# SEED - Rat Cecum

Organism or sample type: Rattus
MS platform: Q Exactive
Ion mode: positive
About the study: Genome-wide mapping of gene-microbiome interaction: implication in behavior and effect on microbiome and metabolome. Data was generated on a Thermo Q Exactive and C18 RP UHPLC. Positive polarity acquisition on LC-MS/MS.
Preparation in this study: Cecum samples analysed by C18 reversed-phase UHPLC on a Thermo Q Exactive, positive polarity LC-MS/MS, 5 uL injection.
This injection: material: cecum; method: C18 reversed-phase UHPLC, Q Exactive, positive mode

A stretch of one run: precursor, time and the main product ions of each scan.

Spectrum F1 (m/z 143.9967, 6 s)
{"masses": [84.9597,97.0075,102.9481,102.9702,120.0236,120.9808,122.0191],
 "heights": [999,76,68,228,190,58,268]}

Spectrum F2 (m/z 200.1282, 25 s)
{"masses": [58.0655,70.0654,72.0810,74.0966,84.0808,86.0964,98.0964,128.1068,182.0935,200.1263],
 "heights": [137,214,169,143,183,148,364,129,127,999]}

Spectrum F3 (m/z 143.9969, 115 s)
{"masses": [84.9597,97.0075,102.9703,120.0234,120.9809,121.9662,122.0191],
 "heights": [999,83,176,314,45,52,290]}

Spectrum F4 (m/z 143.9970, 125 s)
{"masses": [84.9598,97.0077,102.9701,120.0236,120.9809,121.9662,122.0193],
 "heights": [999,133,197,378,60,66,375]}

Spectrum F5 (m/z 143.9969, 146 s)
{"masses": [84.9598,97.0077,102.9701,120.0236,121.9659,122.0192],
 "heights": [999,112,170,366,59,434]}

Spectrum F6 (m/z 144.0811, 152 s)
{"masses": [84.9597,97.0079,102.9702,120.0235,121.9661,122.0192,144.0807],
 "heights": [999,99,192,136,152,875,585]}

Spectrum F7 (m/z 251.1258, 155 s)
{"masses": [51.0572,70.0655,84.0810,101.0596,150.1280,228.8692,251.1251],
 "heights": [23,27,26,49,46,26,999]}

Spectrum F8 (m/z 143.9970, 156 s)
{"masses": [84.9598,97.0075,102.0136,102.9702,120.0236,121.9661,122.0193],
 "heights": [999,188,57,172,501,107,474]}

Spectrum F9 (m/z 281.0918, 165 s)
{"masses": [109.9694,158.8230,172.0275,221.0482,222.0789,239.0593,257.0698,263.0809,281.0921],
 "heights": [33,33,36,40,72,265,55,41,999]}

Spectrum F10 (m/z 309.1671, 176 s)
{"masses": [70.0652,84.0807,109.0649,309.1645],
 "heights": [36,61,38,999]}

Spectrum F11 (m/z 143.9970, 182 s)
{"masses": [60.9582,84.9598,97.0077,102.9701,103.0545,120.0236,121.9659,122.0192],
 "heights": [73,999,213,229,87,546,159,572]}

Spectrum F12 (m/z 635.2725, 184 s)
{"masses": [83.8981,122.0600,140.0703,148.0756,245.0467,269.8092,287.1395,287.2728,305.1491,342.6960],
 "heights": [51,101,390,447,57,57,205,53,999,58]}

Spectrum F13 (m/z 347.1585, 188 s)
{"masses": [60.9606,62.9452,91.1048,136.0619,193.8490,204.0640,316.8248,347.1581],
 "heights": [40,49,37,58,44,327,43,999]}

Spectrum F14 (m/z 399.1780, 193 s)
{"masses": [72.0811,84.0808,151.8469,166.1169,217.7628,280.0396,300.1901,399.1771],
 "heights": [50,42,37,39,41,42,51,999]}

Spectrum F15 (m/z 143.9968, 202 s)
{"masses": [60.9580,84.9598,97.0075,102.9702,120.0236,121.9662,122.0191],
 "heights": [104,999,210,203,572,234,727]}

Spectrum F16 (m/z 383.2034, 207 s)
{"masses": [226.0453,343.1417,383.2038],
 "heights": [283,53,999]}

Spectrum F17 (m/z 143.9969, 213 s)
{"masses": [60.9581,84.9598,97.0074,102.9702,120.0234,121.9661,122.0192],
 "heights": [67,999,158,188,377,213,659]}

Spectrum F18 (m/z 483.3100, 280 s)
{"masses": [75.0265,92.0528,147.1171,337.2552,428.2987,483.3109],
 "heights": [999,263,48,45,53,332]}

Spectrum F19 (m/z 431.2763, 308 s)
{"masses": [271.2081,395.2287,413.2709,414.2699,431.2794],
 "heights": [8,10,183,9,999]}

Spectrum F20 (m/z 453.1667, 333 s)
{"masses": [66.9100,87.1238,102.0896,110.1059,146.1227,162.9275,173.1331,264.1371,399.3930,453.1664],
 "heights": [62,61,60,62,70,61,112,65,67,999]}

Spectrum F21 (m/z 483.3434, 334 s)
{"masses": [74.0489,87.0796,282.9846,372.2546,483.3465],
 "heights": [42,47,49,60,999]}

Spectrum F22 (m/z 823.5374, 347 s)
{"masses": [89.9826,413.2364,424.7349,431.2467,449.2576,449.3157,450.2641,455.0449,467.2657,551.8600],
 "heights": [42,451,42,757,999,70,166,44,76,46]}

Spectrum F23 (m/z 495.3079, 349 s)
{"masses": [69.0510,102.9687,104.1070,135.9315,184.0737,244.8540,303.8537,495.3070],
 "heights": [34,38,58,31,155,38,35,999]}

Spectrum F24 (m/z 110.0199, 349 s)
{"masses": [67.0545,72.9374,77.9989,81.0699,87.0040,96.0092],
 "heights": [146,41,120,50,999,105]}

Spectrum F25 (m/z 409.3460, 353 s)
{"masses": [95.0855,107.0854,109.1010,119.0855,121.1013,145.1010,159.1167,161.1323,201.1635,409.3489],
 "heights": [798,510,476,453,405,441,415,403,649,999]}

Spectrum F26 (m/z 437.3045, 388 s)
{"masses": [119.0856,145.1014,159.1174,161.1329,185.1324,187.1476,199.1487,231.1385,233.1540,437.3020],
 "heights": [383,347,307,365,966,432,390,337,415,999]}

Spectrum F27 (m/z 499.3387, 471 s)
{"masses": [50.8041,62.4249,77.2336,79.2829,80.9481,81.1031,86.7477,169.6421,499.3390],
 "heights": [48,55,51,56,138,60,68,65,999]}

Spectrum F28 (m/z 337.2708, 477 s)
{"masses": [87.8622,174.9905,189.0059,250.9546,337.2706],
 "heights": [68,81,134,78,999]}

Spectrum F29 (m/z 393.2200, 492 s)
{"masses": [307.1349,309.1513,311.1658,327.1622,329.1770,330.1784,335.1623,347.1897],
 "heights": [173,267,220,81,999,61,51,390]}

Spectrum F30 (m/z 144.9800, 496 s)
{"masses": [62.9294,103.9555,121.9660,144.9820],
 "heights": [189,129,999,47]}
